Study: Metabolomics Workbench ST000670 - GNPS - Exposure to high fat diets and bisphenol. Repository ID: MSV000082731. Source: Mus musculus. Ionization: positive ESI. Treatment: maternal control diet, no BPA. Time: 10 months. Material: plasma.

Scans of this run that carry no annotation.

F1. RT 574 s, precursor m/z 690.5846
major (above 10% of base peak): 690.5872, 478.3888
minor (below 10%): 673.5487, 413.2972, 369.3501, 319.2225, 191.1795, 191.1070

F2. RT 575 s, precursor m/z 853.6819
major (above 10% of base peak): 853.6903, 817.7023, 817.6100, 814.6889
minor (below 10%): 814.6307

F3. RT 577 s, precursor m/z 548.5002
major (above 10% of base peak): 548.5067, 532.4402, 532.3831, 531.4070, 515.4095, 492.4041, 475.4096, 419.3485, 329.2152, 149.0581, 143.0158
minor (below 10%): 532.4110, 531.4659, 475.2907, 347.2314, 167.0672, 163.1094, 161.0237

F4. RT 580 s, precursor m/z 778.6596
major (above 10% of base peak): 778.6639, 769.6310, 743.6228, 579.5349
minor (below 10%): 761.6297, 491.3371

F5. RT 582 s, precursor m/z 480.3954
major (above 10% of base peak): 480.3963, 393.2915, 391.2862, 167.0324, 151.0261, 150.0272, 149.0231, 89.1149, 88.1121
minor (below 10%): 393.2256, 280.1642, 261.1458, 168.0377, 90.1185

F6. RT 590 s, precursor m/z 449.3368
major (above 10% of base peak): 429.3706, 165.0897, 59.0624
minor (below 10%): 449.3372

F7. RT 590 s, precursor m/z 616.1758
major (above 10% of base peak): 616.1758, 557.1666, 429.3731
minor (below 10%): 498.1568, 449.3569, 449.3357, 429.2371, 165.0990, 165.0886

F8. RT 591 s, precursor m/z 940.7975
major (above 10% of base peak): 940.7961, 933.7656, 918.7546
minor (below 10%): 933.6824, 923.7618, 918.8020, 901.7290, 873.6375, 848.6907, 666.5219, 623.4969, 621.4877, 603.5292, 599.5062, 597.4889, 579.5246, 578.5208, 577.5122, 576.5098, 575.5039, 88.1119

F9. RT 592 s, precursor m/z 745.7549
major (above 10% of base peak): 745.7456, 740.6729, 708.6238, 579.5341, 551.5022, 523.4752, 495.4370, 467.4057, 439.3772, 369.3510
minor (below 10%): 706.6050, 673.5777, 604.5338, 370.3532, 239.2331, 184.0710, 88.1120

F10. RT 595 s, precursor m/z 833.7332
major (above 10% of base peak): 833.7328, 830.7198, 575.5009, 573.4875, 559.4694, 547.4692, 535.4708, 533.4523, 59.0619
minor (below 10%): 830.5688, 813.6913, 601.5154, 585.4835, 571.4775, 561.4849, 557.4554, 545.4579, 521.4544

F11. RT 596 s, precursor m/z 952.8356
major (above 10% of base peak): 952.8270, 935.7783, 922.7784, 102.1271

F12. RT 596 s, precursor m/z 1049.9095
major (above 10% of base peak): 1049.8984, 968.7668, 184.0722
minor (below 10%): 1031.9010, 992.8691, 992.7804, 992.6705, 951.7368, 793.6599, 769.6511, 767.6409, 671.5085, 647.5026, 623.5022, 621.4881

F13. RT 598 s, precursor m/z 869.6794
major (above 10% of base peak): 852.7158, 624.5070, 602.5220, 598.4910, 572.4755, 571.4711, 548.4756, 547.4723
minor (below 10%): 866.9537, 856.7374, 834.7051, 623.5027, 601.5181, 597.4879, 596.4752, 576.5057, 574.4909, 570.4601, 550.4896, 549.4856, 337.2733, 288.2400, 287.2360, 285.2416, 269.2255

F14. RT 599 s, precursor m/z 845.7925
major (above 10% of base peak): 828.7141, 600.5054, 599.5027, 574.4883, 573.4858, 548.4732, 547.4702
minor (below 10%): 843.0299, 810.7051, 602.5215, 576.5048, 575.4994, 572.4745, 550.4916, 549.4834, 546.4598, 545.4556, 263.2368

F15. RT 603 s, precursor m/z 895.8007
major (above 10% of base peak): 879.7434, 878.7317, 650.5231, 624.5070, 623.5026, 622.4917, 621.4876, 600.5070, 599.5043, 598.4924, 597.4877, 576.5070, 575.5037, 574.4920, 573.4884, 550.4911, 549.4874, 548.4763, 547.4729, 313.2730
minor (below 10%): 892.8807, 860.7195, 649.5172, 596.4752, 337.2740, 314.2710, 311.2567, 287.2376, 285.2209, 269.2262, 203.1789

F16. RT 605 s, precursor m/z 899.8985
major (above 10% of base peak): 882.7534, 602.5129, 601.5095, 600.5066, 599.4991
minor (below 10%): 864.7424, 603.5236

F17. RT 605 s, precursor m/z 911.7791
major (above 10% of base peak): 911.7792, 899.7789, 882.7528, 602.5115, 601.5079, 600.5040, 599.4984
minor (below 10%): 899.7062, 864.7389, 604.5315, 59.0621

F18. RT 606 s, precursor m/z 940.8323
major (above 10% of base peak): 940.8273, 925.7973, 925.7247, 88.1127
minor (below 10%): 923.7744, 577.5180

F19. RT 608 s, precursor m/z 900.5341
major (above 10% of base peak): 883.7552, 882.7487, 832.7356, 603.5157, 602.5126, 601.5088, 600.5041, 599.4964, 575.5018, 561.4875, 559.4713, 535.4714
minor (below 10%): 865.7457, 605.5302, 604.5281, 573.4869, 547.4738

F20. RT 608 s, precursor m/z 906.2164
major (above 10% of base peak): 900.7794, 883.7538, 603.5157, 602.5102, 601.5080, 600.5064, 102.1276
minor (below 10%): 900.7115, 899.7795

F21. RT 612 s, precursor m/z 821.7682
major (above 10% of base peak): 578.5211, 576.5077, 575.5040, 550.4917, 549.4882, 548.4770, 547.4729, 524.4760, 523.4728, 522.4595, 521.4562
minor (below 10%): 804.7108, 577.5166

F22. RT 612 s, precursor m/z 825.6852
major (above 10% of base peak): 825.6945, 821.7414, 578.5201, 576.5046, 575.5006, 550.4902, 549.4849, 548.4733, 547.4699, 524.4716, 523.4719, 522.4575, 521.4564
minor (below 10%): 577.5165

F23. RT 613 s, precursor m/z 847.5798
major (above 10% of base peak): 830.7302, 602.5215, 601.5183, 576.5032, 575.5003, 574.4886, 573.4855, 550.4879, 549.4850, 548.4744, 547.4712
minor (below 10%): 845.0433, 812.7195, 578.5200, 263.2372

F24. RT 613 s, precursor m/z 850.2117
major (above 10% of base peak): 602.5202, 578.5121, 577.5080, 576.5034, 575.5000, 574.4904, 573.4863, 552.4973, 551.4926, 550.4891, 549.4851, 548.4744, 547.4711
minor (below 10%): 604.5307, 603.5249, 601.5146, 579.5152

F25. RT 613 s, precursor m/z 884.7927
major (above 10% of base peak): 601.5145, 599.5005, 587.5027, 575.5002, 573.4832
minor (below 10%): 867.7427, 866.8290, 855.7406, 589.5169, 585.4866, 263.2355

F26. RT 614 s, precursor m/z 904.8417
major (above 10% of base peak): 890.8243, 890.7288, 884.7692, 587.5014, 586.5908
minor (below 10%): 867.7425, 601.5158, 599.5045, 577.5146, 575.4986, 573.4868, 264.2659

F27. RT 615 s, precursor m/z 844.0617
major (above 10% of base peak): 827.7069, 599.5066, 577.5256, 577.5043, 573.4908, 571.4731, 549.4979, 547.4684, 523.4700, 203.1744, 184.0675

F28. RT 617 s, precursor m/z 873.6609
major (above 10% of base peak): 856.7436, 838.7359, 602.5204, 601.5194, 600.5046, 599.5012, 578.5203, 577.5173, 576.5034, 575.5004, 574.4902, 573.4874
minor (below 10%): 870.9731, 550.4899, 313.2735, 263.2367, 261.2211

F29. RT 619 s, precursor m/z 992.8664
major (above 10% of base peak): 992.8635, 956.8600, 88.1129
minor (below 10%): 956.7692, 913.7952

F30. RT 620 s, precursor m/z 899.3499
major (above 10% of base peak): 882.7614, 881.7604, 864.7531, 626.5231, 625.5192, 604.5374, 603.5358, 602.5206, 601.5169, 600.5064, 599.5025, 576.5071, 575.5037
minor (below 10%): 896.9062, 628.5391, 627.5356, 578.5217, 577.5190, 550.4911, 549.4879, 263.2373

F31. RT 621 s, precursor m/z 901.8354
major (above 10% of base peak): 884.7718, 628.5333, 627.5268, 626.5220, 604.5310, 603.5273, 602.5198, 601.5136, 600.5070, 599.5023, 597.8640, 578.5149, 577.5110, 576.5067, 575.5034
minor (below 10%): 898.9059, 866.7616, 630.5463, 629.5410, 625.5187, 613.8918, 606.5443, 605.5414, 579.5249, 551.4935, 550.4910

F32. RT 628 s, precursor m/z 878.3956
major (above 10% of base peak): 605.5316, 604.5282, 603.5257, 602.5196, 601.5146, 581.5308, 580.5273, 579.5215, 578.5146, 577.5123, 576.5045, 575.4997
minor (below 10%): 861.7701, 860.7662, 606.5437, 265.2496

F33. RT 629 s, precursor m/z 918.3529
major (above 10% of base peak): 918.3486, 614.8978, 613.8896, 612.8855

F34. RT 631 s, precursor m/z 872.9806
major (above 10% of base peak): 855.7440, 601.5150, 599.5038, 577.5150, 575.5031, 573.4874, 369.3498
minor (below 10%): 576.5075

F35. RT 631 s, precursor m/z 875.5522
major (above 10% of base peak): 858.7610, 604.5337, 602.5192, 601.5159, 578.5186, 577.5154, 576.5034, 575.5004
minor (below 10%): 872.9825, 840.7499, 603.5334, 263.2357

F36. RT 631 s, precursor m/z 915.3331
major (above 10% of base peak): 915.3345, 627.5318, 612.8856, 611.8789, 610.8725, 603.5313, 601.5158, 577.5161
minor (below 10%): 883.7699, 629.5497, 613.8896, 609.8666, 599.5012, 575.5010

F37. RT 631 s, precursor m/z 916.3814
major (above 10% of base peak): 613.8909, 612.8855, 611.8795, 610.8723

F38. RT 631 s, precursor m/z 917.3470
major (above 10% of base peak): 917.3442, 613.8919, 612.8850, 611.8788
minor (below 10%): 614.8934

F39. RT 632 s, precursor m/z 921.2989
major (above 10% of base peak): 917.3445, 613.8912, 612.8846
minor (below 10%): 921.2966, 616.8979, 615.8962, 614.8931, 611.8760

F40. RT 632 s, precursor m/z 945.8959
major (above 10% of base peak): 921.7263, 921.3602, 921.2927, 917.3468, 616.8971, 615.8948, 614.8952, 613.8906, 612.8840, 88.1126
minor (below 10%): 611.8741, 89.1155
